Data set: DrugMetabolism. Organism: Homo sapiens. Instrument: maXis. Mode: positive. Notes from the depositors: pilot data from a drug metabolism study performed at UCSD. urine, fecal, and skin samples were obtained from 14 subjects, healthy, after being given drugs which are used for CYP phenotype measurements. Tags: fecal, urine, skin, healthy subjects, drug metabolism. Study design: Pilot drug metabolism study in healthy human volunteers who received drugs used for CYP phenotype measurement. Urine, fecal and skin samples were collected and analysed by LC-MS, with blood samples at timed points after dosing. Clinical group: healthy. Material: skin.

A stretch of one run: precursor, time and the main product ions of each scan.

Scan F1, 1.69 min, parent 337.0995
181.0803 | 999
177.0505 | 70
332.8552 | 67
183.0899 | 65
199.0334 | 63
233.0649 | 60
262.0638 | 60
245.0125 | 57
279.0734 | 55
304.1126 | 50
261.1131 | 49
182.1027 | 47
247.0377 | 47
138.0517 | 45
269.9751 | 45
273.0431 | 39
153.0492 | 37
235.1313 | 37

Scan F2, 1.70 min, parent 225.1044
164.0302 | 999
165.0814 | 970
180.0512 | 942
159.8230 | 913
203.0577 | 913
151.1096 | 885
155.0682 | 799
127.1062 | 771
179.0014 | 771
163.9401 | 742
167.0785 | 742
153.9793 | 714
181.1207 | 685
196.9560 | 685
207.1011 | 657
162.0814 | 543

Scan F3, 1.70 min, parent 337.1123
181.0814 | 999
233.0687 | 106
250.0426 | 57
279.0472 | 52
159.0983 | 49
153.0869 | 47
335.1833 | 47
182.0717 | 46
269.0605 | 44
292.0048 | 42
193.0811 | 41
278.8700 | 38
285.9787 | 38
277.2147 | 36
206.0895 | 34
286.9443 | 31
289.0922 | 26

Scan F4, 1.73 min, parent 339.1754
181.0807 | 999
337.1051 | 767
182.0841 | 95
183.0922 | 87
336.7973 | 24
149.0221 | 23
245.0818 | 21
196.9885 | 20
276.0268 | 19
294.0954 | 19
236.9505 | 19
180.1548 | 18
199.1125 | 17
270.0200 | 17
281.0393 | 17
207.0623 | 16
230.9631 | 16
314.9224 | 16

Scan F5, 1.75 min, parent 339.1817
337.1029 | 999
181.0823 | 718
183.0953 | 52
182.0864 | 38
205.9539 | 31
183.1177 | 25
270.9721 | 24
180.0865 | 22
209.0773 | 20
337.2330 | 20
199.0554 | 19
184.1035 | 19
297.1025 | 19
275.0719 | 17
258.9441 | 16
336.8984 | 16
262.0706 | 15
337.2720 | 14

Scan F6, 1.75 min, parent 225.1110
225.1106 | 999
155.0380 | 112
156.9705 | 108
203.0515 | 108
123.0761 | 98
174.9957 | 91
96.0450 | 81
173.0804 | 75
212.0515 | 75
207.1386 | 68
151.0624 | 58
170.9930 | 58
97.9695 | 54

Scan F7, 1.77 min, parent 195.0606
195.0578 | 999
134.0827 | 133
185.0251 | 102
133.0290 | 94
136.0699 | 94
89.0560 | 83
135.0413 | 80
148.0554 | 77
175.0598 | 75
176.9841 | 69
178.0847 | 66
170.9726 | 64
138.0636 | 61
191.0238 | 58
149.0565 | 53
171.9544 | 53
152.1069 | 47
152.9735 | 44

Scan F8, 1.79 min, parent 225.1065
225.1085 | 999
203.0508 | 134
197.1303 | 111
165.0498 | 108
208.0216 | 98
184.9599 | 92
177.9763 | 88
182.0843 | 88
177.0471 | 85
181.0934 | 85
207.0894 | 79
134.0917 | 75
183.0638 | 72
186.9507 | 72
190.9570 | 72
198.0163 | 69
184.9865 | 65
121.1000 | 62

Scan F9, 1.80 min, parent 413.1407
413.1429 | 999
225.1084 | 70
312.0877 | 66
251.0946 | 64
256.1225 | 64
313.0334 | 57
335.1255 | 57
341.0183 | 57
390.0327 | 51
294.0878 | 49
388.0017 | 49
411.1106 | 49
411.2261 | 49
368.0257 | 45
207.0610 | 42
233.0695 | 42
256.0756 | 42
211.0597 | 40

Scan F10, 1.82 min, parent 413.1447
413.1417 | 999
251.0893 | 120
376.0197 | 58
193.0911 | 55
283.9653 | 49
197.0851 | 47
269.1046 | 44
145.0475 | 43
209.0452 | 43
215.0617 | 43
185.0341 | 40
225.1106 | 40
243.1209 | 40
250.0785 | 40
353.1581 | 40
411.1523 | 40
236.9987 | 37
253.1065 | 37

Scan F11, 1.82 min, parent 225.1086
225.1048 | 999
207.0667 | 120
119.0484 | 111
207.0929 | 111
167.0508 | 81
186.0257 | 78
95.0760 | 75
170.9735 | 75
193.0419 | 72
208.0596 | 72
84.0745 | 66
177.0521 | 66
177.9785 | 63
142.9654 | 60
136.9265 | 57
181.9381 | 57
185.9268 | 57
209.0798 | 57

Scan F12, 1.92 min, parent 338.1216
266.1084 | 999
309.1060 | 929
179.0623 | 720
270.9943 | 627
311.0544 | 627
312.0189 | 581
220.9034 | 557
221.0149 | 534
191.0643 | 488
181.0817 | 465
323.1346 | 465
85.0489 | 441
267.0311 | 418
333.1000 | 418
335.8935 | 395
272.1834 | 372
281.2484 | 372
334.8061 | 372

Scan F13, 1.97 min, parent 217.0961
144.0773 | 999
145.0783 | 196
171.0833 | 167
152.0799 | 158
132.0817 | 148
160.0690 | 148
164.0483 | 148
197.0434 | 139
192.9448 | 134
181.0810 | 119
193.0408 | 119
153.0854 | 115
195.0511 | 110
199.1309 | 110
142.9639 | 105
167.1069 | 105
134.1013 | 100
200.1160 | 100

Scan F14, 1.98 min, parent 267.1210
267.1180 | 999
138.0589 | 92
239.1288 | 89
209.0773 | 82
129.9879 | 80
216.0557 | 80
105.0316 | 75
137.0918 | 72
151.0390 | 72
165.0496 | 67
125.0557 | 62
249.1095 | 62
98.9690 | 60
221.1189 | 57
181.1226 | 55
209.0379 | 55
243.8346 | 55
257.0761 | 55

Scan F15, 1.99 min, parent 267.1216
267.1197 | 999
213.9643 | 120
209.0041 | 101
130.0596 | 95
234.0554 | 95
95.0808 | 93
209.0479 | 87
221.0328 | 87
245.0296 | 87
222.1361 | 76
249.1391 | 76
184.1029 | 73
217.0365 | 73
233.1535 | 73
248.0513 | 73
131.0783 | 71
139.0332 | 71
151.0721 | 71

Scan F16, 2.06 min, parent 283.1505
283.1512 | 999
223.0939 | 110
224.1015 | 46
225.1071 | 39
244.9801 | 36
273.0788 | 30
281.2123 | 26
151.0740 | 25
237.1100 | 24
139.0356 | 23
213.9173 | 23
237.0480 | 23
148.1122 | 22
205.1236 | 22
246.0530 | 22
154.0547 | 21
200.9828 | 20
257.0690 | 20

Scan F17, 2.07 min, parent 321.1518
321.1526 | 999
303.1416 | 415
304.1464 | 81
139.0373 | 57
111.0104 | 23
221.1794 | 22
292.9699 | 21
124.9888 | 20
160.0760 | 19
253.0695 | 19
231.0236 | 19
255.1042 | 19
260.1228 | 18
267.0381 | 18
302.1079 | 18
86.0946 | 17
239.0700 | 17
319.0696 | 17

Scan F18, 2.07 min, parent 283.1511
283.1505 | 999
223.0919 | 180
192.0897 | 23
269.0840 | 23
249.0731 | 22
244.0101 | 20
181.0922 | 20
228.8715 | 20
99.0395 | 19
264.1597 | 19
143.0923 | 19
173.0494 | 19
180.0291 | 19
265.0368 | 19
139.0305 | 18
81.0641 | 17
265.1424 | 17
211.0522 | 16

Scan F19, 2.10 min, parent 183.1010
183.0979 | 999
165.0882 | 525
125.0573 | 258
123.0748 | 206
155.1030 | 136
159.9657 | 113
137.0901 | 109
119.0830 | 97
99.0378 | 75
109.0610 | 53
127.0744 | 53
147.0804 | 47
108.9532 | 44
160.0548 | 40
101.0568 | 36
141.9569 | 33
162.0782 | 32
143.9535 | 30

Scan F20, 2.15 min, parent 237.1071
237.1065 | 999
163.0729 | 259
195.0119 | 144
169.0473 | 141
227.1114 | 103
133.0853 | 100
193.1188 | 97
215.0721 | 97
225.0667 | 94
89.0519 | 88
179.0701 | 88
206.0707 | 79
181.0465 | 76
198.0532 | 73
200.0761 | 73
220.0962 | 73
203.0079 | 71
211.0143 | 68

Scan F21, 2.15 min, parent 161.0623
161.0624 | 999
139.0303 | 78
117.0347 | 67
148.0343 | 67
148.0566 | 64
139.0470 | 50
125.0565 | 31
143.0665 | 25

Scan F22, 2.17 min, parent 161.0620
161.0626 | 999
143.0672 | 124
138.0393 | 122
148.0540 | 120
129.0351 | 110
126.0382 | 100
159.0379 | 73
148.0360 | 67
151.0656 | 63
154.9538 | 61
89.9280 | 59
140.0166 | 59
159.0757 | 53
130.9484 | 49
153.0491 | 49
139.0285 | 47

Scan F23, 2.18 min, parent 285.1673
285.1668 | 999
283.1507 | 377
253.0833 | 122
185.0806 | 119
264.0959 | 117
125.0567 | 112
221.0888 | 102
235.0523 | 102
220.8846 | 98
251.1311 | 95
267.0921 | 79
143.1241 | 76
177.1217 | 76
159.0513 | 74
163.0386 | 74
139.1419 | 72
233.0587 | 69
247.0892 | 69

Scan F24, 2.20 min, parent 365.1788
365.1770 | 999
347.1704 | 154
185.0828 | 71
348.1697 | 58
294.0933 | 23
253.0690 | 21
349.1617 | 21
169.1207 | 21
165.0837 | 20
201.0800 | 19
199.0603 | 17
275.0914 | 17
167.0882 | 17
184.0532 | 16
219.0199 | 16
167.0686 | 15
302.1557 | 15
162.0803 | 15

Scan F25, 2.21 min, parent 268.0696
249.1124 | 999
209.0789 | 825
222.0696 | 666
154.0644 | 508
221.1541 | 492
234.1497 | 492
112.0431 | 460
208.0947 | 460
181.0450 | 428
203.0295 | 396
203.0573 | 396
203.0967 | 396
231.1390 | 396
233.0374 | 396
155.0049 | 381
193.1225 | 381
219.0581 | 381
250.1273 | 381

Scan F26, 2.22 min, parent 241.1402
241.1399 | 999
207.1314 | 114
205.1026 | 84
195.1357 | 80
170.0607 | 77
178.0728 | 73
167.0242 | 71
127.0740 | 67
187.0753 | 65
196.0606 | 65
101.0184 | 61
156.0993 | 61
218.0373 | 61
139.0320 | 57
161.0557 | 57
163.0766 | 57
167.1037 | 57
83.0447 | 53

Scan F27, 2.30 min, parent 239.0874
239.0862 | 999
163.0722 | 200
205.1275 | 148
175.0739 | 141
177.1258 | 125
221.1499 | 102
195.1015 | 91
220.1016 | 91
149.0981 | 77
163.0376 | 68
193.0295 | 66
208.0596 | 64
99.0355 | 59
222.1316 | 59
222.1556 | 59
228.1071 | 59
134.9959 | 57
137.0812 | 55

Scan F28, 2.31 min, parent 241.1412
241.1396 | 999
222.0693 | 48
121.0755 | 43
199.0710 | 42
215.0755 | 42
187.1406 | 41
223.8462 | 37
239.0913 | 36
111.0772 | 35
165.1102 | 35
83.0397 | 32
223.1141 | 31
197.0798 | 30
173.0775 | 29
115.0692 | 28
193.1163 | 28
202.0574 | 28
225.1036 | 28

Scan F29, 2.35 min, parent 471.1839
471.1839 | 999
283.1499 | 269
209.0797 | 84
284.1487 | 78
283.1182 | 64
468.2442 | 54
469.1747 | 52
185.0390 | 43
251.1261 | 35
259.0726 | 33
234.0950 | 31
155.0656 | 30
161.0552 | 28
281.1323 | 28
243.0865 | 27
261.0682 | 26
140.0410 | 24
203.0552 | 24

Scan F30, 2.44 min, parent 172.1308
172.1303 | 999
154.1205 | 827
125.0932 | 90
155.1254 | 83
109.0965 | 68
137.0829 | 54
153.0845 | 54
151.0593 | 52
105.0250 | 47
97.0612 | 46
131.9997 | 46
125.1289 | 42
162.0512 | 41
170.0183 | 41
135.0766 | 39
126.1363 | 38
83.0807 | 36
95.0799 | 35

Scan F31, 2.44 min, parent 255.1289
195.0974 | 999
111.0716 | 137
127.0365 | 101
179.1006 | 80
197.1111 | 78
209.1478 | 73
203.1406 | 66
237.1060 | 66
239.1621 | 66
99.0445 | 64
167.0669 | 61
125.0898 | 59
127.0655 | 59
208.0936 | 59
97.0564 | 57
196.0977 | 55
225.0638 | 50
249.0644 | 49

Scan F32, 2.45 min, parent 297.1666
297.1662 | 999
295.1534 | 133
261.1520 | 84
295.1127 | 80
295.1878 | 80
181.0829 | 70
278.0766 | 69
270.1239 | 67
183.0630 | 66
279.1188 | 66
281.1317 | 62
240.1568 | 60
261.0163 | 56
277.1277 | 56
113.0627 | 53
97.0939 | 52
153.0858 | 50
280.1585 | 50

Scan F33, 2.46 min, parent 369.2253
369.2243 | 999
367.2047 | 341
367.1755 | 232
351.2124 | 96
95.0717 | 55
308.9910 | 53
249.1887 | 52
271.9957 | 52
181.0466 | 49
249.0714 | 49
175.1921 | 47
350.1681 | 47
84.0380 | 46
165.0906 | 44
177.1102 | 43
207.0581 | 43
255.1197 | 43
333.2149 | 43

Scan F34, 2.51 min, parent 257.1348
257.1350 | 999
181.1243 | 195
85.0600 | 165
111.0720 | 140
187.0553 | 140
150.0291 | 118
239.0534 | 110
153.0854 | 91
238.1585 | 88
109.0585 | 85
142.0903 | 85
197.0770 | 85
240.1665 | 83
160.0603 | 80
135.0894 | 77
239.0907 | 77
241.1124 | 77
99.0397 | 74

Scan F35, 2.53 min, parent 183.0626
123.0396 | 999
183.0624 | 930
155.0661 | 663
95.0448 | 266
159.9654 | 211
140.0399 | 204
151.0678 | 144
147.0794 | 121
137.0906 | 114
141.0907 | 114
172.0737 | 108
159.0529 | 103
166.0712 | 80
169.0765 | 76
125.0558 | 71
153.0509 | 71
141.0478 | 69
167.1037 | 67

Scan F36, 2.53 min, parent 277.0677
277.0680 | 999
147.0351 | 338
129.0485 | 319
208.8069 | 239
259.0878 | 228
275.1580 | 175
261.1026 | 148
139.1146 | 144
162.0351 | 141
204.0666 | 141
260.0963 | 125
175.1055 | 114
219.0669 | 106
219.1292 | 106
223.1241 | 106
128.9870 | 103
179.0806 | 103
187.1272 | 99

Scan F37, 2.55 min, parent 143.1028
125.0920 | 999
97.0953 | 708
143.1037 | 543
83.0770 | 153
126.0972 | 95
98.0981 | 83
119.0844 | 81
107.0805 | 72
84.0751 | 57
79.0496 | 49
81.0641 | 45
83.0410 | 45
129.0639 | 42
85.0589 | 34
101.0905 | 32
127.0729 | 30

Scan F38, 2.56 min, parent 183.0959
183.0986 | 999
141.9537 | 205
151.0774 | 155
159.9707 | 129
165.1055 | 126
137.0920 | 118
160.0568 | 97
83.0814 | 82
81.0632 | 74
107.0759 | 74
111.0321 | 74
123.1087 | 74
123.0384 | 71
165.0899 | 71
95.0822 | 68
149.0491 | 68
160.9924 | 68
150.0229 | 66

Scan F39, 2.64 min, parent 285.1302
156.0088 | 999
285.1291 | 306
123.0406 | 103
108.0398 | 80
130.0132 | 66
247.1327 | 65
211.0966 | 64
157.0145 | 60
125.0564 | 55
161.1038 | 54
167.0666 | 51
265.1409 | 51
112.0053 | 44
267.1284 | 43
283.1542 | 43
266.1425 | 42
227.1320 | 40
257.1402 | 39

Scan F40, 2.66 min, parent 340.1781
340.1781 | 999
181.0464 | 104
338.1053 | 71
338.1633 | 63
163.0739 | 42
225.1135 | 28
134.0864 | 27
80.0478 | 24
219.0205 | 23
89.0528 | 22
267.1361 | 20
155.1045 | 19
321.1627 | 19
305.1840 | 19
323.1537 | 19
107.0461 | 18
207.1461 | 17
105.0340 | 17

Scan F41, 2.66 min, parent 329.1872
89.0528 | 999
166.0900 | 904
209.1154 | 742
301.1282 | 720
181.1192 | 603
295.1913 | 564
313.1982 | 491
311.1818 | 447
250.1509 | 435
133.0809 | 424
123.0742 | 407
275.2010 | 380
149.0521 | 368
188.0997 | 368
161.1306 | 352
179.1101 | 340
327.1911 | 301
175.1446 | 296

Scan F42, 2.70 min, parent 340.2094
133.0814 | 999
89.0534 | 647
177.1097 | 365
124.0775 | 315
155.0955 | 287
146.0898 | 267
168.1029 | 235
181.0471 | 200
338.1673 | 190
199.0578 | 170
323.1746 | 170
134.0855 | 165
221.1342 | 162
80.0462 | 145
99.0375 | 145
321.2046 | 137
221.1556 | 135
163.0727 | 122

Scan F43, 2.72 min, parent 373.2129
89.0528 | 999
133.0823 | 473
144.0743 | 471
177.1082 | 408
166.0872 | 339
191.1412 | 272
232.1305 | 218
137.0930 | 199
221.1320 | 174
373.2151 | 174
210.1128 | 122
188.0959 | 119
134.0946 | 109
175.0974 | 107
177.0596 | 105
262.1390 | 98
254.1301 | 96
362.7248 | 96

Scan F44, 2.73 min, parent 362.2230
133.0813 | 999
89.0540 | 932
177.1090 | 458
124.0771 | 188
199.1220 | 182
155.0938 | 149
102.0633 | 126
146.0897 | 106
131.0684 | 88
178.1128 | 88
285.0646 | 79
87.0369 | 69
147.0750 | 67
221.1159 | 61
117.0869 | 56
353.2220 | 51
195.1261 | 49
183.0939 | 48

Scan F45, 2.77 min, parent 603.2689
415.1640 | 999
416.1677 | 203
263.0798 | 166
245.0688 | 109
433.1753 | 64
417.1662 | 48
227.0583 | 37
434.1782 | 22
419.1598 | 16
307.1504 | 11

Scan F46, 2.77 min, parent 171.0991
97.0955 | 999
125.0915 | 939
83.0794 | 308
107.0805 | 161
153.0870 | 73
79.0487 | 68
135.0797 | 67
81.0640 | 66
126.0969 | 59
171.0989 | 57
143.0989 | 48
83.0432 | 42
98.0982 | 39
93.0672 | 38
101.0947 | 38
101.0533 | 34
117.0637 | 33
85.0566 | 23

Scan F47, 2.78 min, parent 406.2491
89.0537 | 999
133.0828 | 908
177.1093 | 582
102.0620 | 342
124.0755 | 314
155.0950 | 293
199.1244 | 293
221.1373 | 191
134.0846 | 128
146.0891 | 114
111.0674 | 110
131.0667 | 93
211.0941 | 86
80.0467 | 76
87.0391 | 76
243.1479 | 75
169.0426 | 71
175.0977 | 69

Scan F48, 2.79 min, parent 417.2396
133.0833 | 999
89.0536 | 988
166.0876 | 960
177.1101 | 663
263.0814 | 643
144.0739 | 516
188.1016 | 498
415.1675 | 498
232.1277 | 453
210.1133 | 281
167.0686 | 242
221.1382 | 229
245.0706 | 205
155.0955 | 166
167.0930 | 160
417.2419 | 158
131.0660 | 129
281.0806 | 121

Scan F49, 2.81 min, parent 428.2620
133.0826 | 999
89.0545 | 866
177.1100 | 830
124.0777 | 360
221.1360 | 336
155.0967 | 299
164.1020 | 296
199.1234 | 232
426.2184 | 139
80.0490 | 104
117.0876 | 88
102.0633 | 85
87.0371 | 78
243.1544 | 78
221.1095 | 77
146.0968 | 75
425.7303 | 72
207.0959 | 68

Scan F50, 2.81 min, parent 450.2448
450.2429 | 999
447.7365 | 72
133.0817 | 50
166.0875 | 47
89.0552 | 45
447.2372 | 43
439.2497 | 39
448.2341 | 28
144.0727 | 22
439.7543 | 22
188.1005 | 21
177.1086 | 16
232.1267 | 14
221.1404 | 13
153.0541 | 12
440.2637 | 11
363.0843 | 11
185.0755 | 10

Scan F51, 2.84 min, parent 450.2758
177.1104 | 999
133.0810 | 906
89.0544 | 680
199.1255 | 365
155.0953 | 357
124.0743 | 215
102.0623 | 206
221.1373 | 149
146.0915 | 111
243.1552 | 105
131.0666 | 102
90.0578 | 101
283.1706 | 96
134.0885 | 93
164.1089 | 86
111.0698 | 82
265.1628 | 73
447.2402 | 70

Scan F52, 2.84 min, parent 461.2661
133.0824 | 999
89.0540 | 805
166.0881 | 601
177.1100 | 567
188.1011 | 434
210.1136 | 278
144.0752 | 150
199.1236 | 134
155.0988 | 124
87.0378 | 101
459.1574 | 90
232.1224 | 83
243.1559 | 74
125.0905 | 73
403.6513 | 65
458.7506 | 60
283.1762 | 59
407.2489 | 55

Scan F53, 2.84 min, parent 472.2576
472.2565 | 999
133.0822 | 128
469.2583 | 110
177.1121 | 89
469.7463 | 66
89.0550 | 65
166.0864 | 52
461.2661 | 43
144.0750 | 39
265.1376 | 34
87.0380 | 30
124.0745 | 28
146.0909 | 28
221.1358 | 28
254.1410 | 26
178.1142 | 23
276.1497 | 23
418.2574 | 22

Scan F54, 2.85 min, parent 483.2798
89.0542 | 999
133.0818 | 886
188.1014 | 716
177.1086 | 541
166.0867 | 424
144.0733 | 376
221.1382 | 291
481.2451 | 260
232.1281 | 246
210.1117 | 244
87.0378 | 121
134.0824 | 102
283.1719 | 102
155.0964 | 100
199.1213 | 83
480.2468 | 73
107.0654 | 71
276.1587 | 66

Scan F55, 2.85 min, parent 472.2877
89.0542 | 999
133.0818 | 946
177.1101 | 602
124.0769 | 341
155.0971 | 305
469.2694 | 249
221.1350 | 212
199.1227 | 184
102.0635 | 178
166.0882 | 167
470.2770 | 154
134.0859 | 113
210.1204 | 97
146.0862 | 95
232.1232 | 95
87.0373 | 92
469.7485 | 91
80.0493 | 86

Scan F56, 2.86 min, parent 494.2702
494.2701 | 999
491.2617 | 98
151.0352 | 82
491.7662 | 70
483.2764 | 62
133.0825 | 45
144.0743 | 41
185.0794 | 29
89.0521 | 27
166.0881 | 24
188.0975 | 20
177.1083 | 20
283.1513 | 19
483.7800 | 17
295.0794 | 17
484.2845 | 16
210.1100 | 14
169.0456 | 13

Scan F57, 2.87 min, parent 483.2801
166.0874 | 999
133.0815 | 822
144.0732 | 766
177.1099 | 701
89.0541 | 657
188.1012 | 637
481.2458 | 605
221.1367 | 460
232.1278 | 419
210.1162 | 354
254.1430 | 348
276.1592 | 274
243.1485 | 179
472.2889 | 153
175.0930 | 151
480.2485 | 144
134.0859 | 139
480.8051 | 138

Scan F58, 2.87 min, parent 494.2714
494.2699 | 999
133.0821 | 108
151.0361 | 91
177.1099 | 77
483.2834 | 76
89.0534 | 68
491.2624 | 64
491.7620 | 43
221.1362 | 42
492.2625 | 41
166.0896 | 35
232.1272 | 34
254.1398 | 31
483.7782 | 30
243.1490 | 28
144.0693 | 27
124.0793 | 26
155.0999 | 26

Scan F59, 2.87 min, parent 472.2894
133.0832 | 999
89.0531 | 508
177.1091 | 433
469.2776 | 322
102.0620 | 253
221.1378 | 249
146.0926 | 200
155.0949 | 169
199.1225 | 166
124.0742 | 143
263.1271 | 118
80.0485 | 98
470.2834 | 94
195.1220 | 91
123.0420 | 87
283.1710 | 80
253.1420 | 77
417.2296 | 71

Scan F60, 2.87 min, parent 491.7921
177.1099 | 999
133.0820 | 973
89.0543 | 480
155.0964 | 360
199.1255 | 266
221.1351 | 228
233.0780 | 210
283.1496 | 198
146.0915 | 197
87.0391 | 180
175.0914 | 147
281.1355 | 125
232.1331 | 115
188.1005 | 113
124.0748 | 110
489.2426 | 88
80.0467 | 83
234.0814 | 83
